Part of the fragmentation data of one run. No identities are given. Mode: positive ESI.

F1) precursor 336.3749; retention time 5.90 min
[150.1451, 10]
[152.1633, 6]
[164.1679, 2]
[182.1863, 2]
[194.1525, 7]
[195.1604, 14]
[224.2099, 90]
[225.2132, 8]
[336.3752, 100]

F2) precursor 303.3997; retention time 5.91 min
[81.0681, 100]
[81.1041, 26]
[93.1087, 35]
[95.0902, 23]
[107.1311, 22]
[119.1365, 31]
[121.1541, 22]
[123.1343, 29]
[131.1419, 31]
[145.1635, 25]

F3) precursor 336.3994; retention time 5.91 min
[150.1573, 10]
[151.1551, 2]
[152.1739, 3]
[194.1648, 5]
[195.1740, 18]
[196.1778, 3]
[224.2256, 85]
[225.2283, 9]
[336.3986, 100]

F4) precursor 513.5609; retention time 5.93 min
[89.0993, 1]
[102.1118, 1]
[133.1436, 1]
[217.2010, 1]
[231.1803, 1]
[275.2274, 12]
[276.2312, 2]
[455.5278, 2]
[456.5322, 1]
[513.5609, 100]

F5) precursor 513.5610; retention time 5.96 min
[87.0804, 1]
[89.0979, 3]
[133.1438, 2]
[177.1876, 1]
[231.1827, 2]
[275.2277, 8]
[276.2319, 1]
[455.5294, 3]
[456.5330, 1]
[513.5605, 100]

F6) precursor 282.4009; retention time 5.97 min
[81.1047, 87]
[83.1200, 100]
[95.1260, 82]
[109.1475, 28]
[114.1417, 23]
[126.1546, 43]
[139.1730, 40]
[167.2143, 50]
[185.2267, 24]
[266.7605, 25]

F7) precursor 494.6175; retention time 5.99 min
[80.0870, 8]
[81.1045, 6]
[87.0810, 12]
[89.0970, 100]
[102.1126, 8]
[124.1331, 9]
[133.1427, 83]
[134.1454, 7]
[177.1893, 29]
[239.2518, 6]

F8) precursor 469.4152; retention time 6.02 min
[81.0872, 2]
[85.1193, 2]
[87.0632, 1]
[89.0788, 6]
[95.1041, 2]
[133.1146, 4]
[177.1506, 2]
[311.3618, 21]
[312.3673, 1]
[469.4147, 100]

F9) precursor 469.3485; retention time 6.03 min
[87.0508, 2]
[89.0659, 6]
[95.0920, 2]
[109.1077, 3]
[133.0967, 7]
[177.1283, 4]
[187.0705, 2]
[311.3170, 29]
[312.3222, 4]
[469.3484, 100]

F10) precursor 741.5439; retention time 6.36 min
[89.0594, 5]
[133.0850, 6]
[171.1385, 14]
[177.1126, 5]
[227.2018, 12]
[228.2059, 3]
[311.2942, 100]
[312.2979, 21]
[681.5132, 6]
[682.5153, 3]

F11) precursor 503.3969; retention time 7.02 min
[171.1392, 88]
[172.1417, 5]
[199.1691, 7]
[227.2019, 100]
[228.2055, 11]

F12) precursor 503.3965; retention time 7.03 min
[171.1388, 81]
[172.1421, 10]
[227.2025, 100]
[228.2063, 16]
[311.2966, 3]

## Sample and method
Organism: Homo sapiens
Acquired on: maXis
Preparation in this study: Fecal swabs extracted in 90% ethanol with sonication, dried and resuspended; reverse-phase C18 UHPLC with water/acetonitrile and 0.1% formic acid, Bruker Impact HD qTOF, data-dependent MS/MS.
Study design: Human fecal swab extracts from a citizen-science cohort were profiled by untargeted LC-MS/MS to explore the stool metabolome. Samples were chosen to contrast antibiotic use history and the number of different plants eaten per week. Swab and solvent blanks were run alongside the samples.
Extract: 90% ethanol
Material: feces (swab extract)
Title: AMG 500 09202016
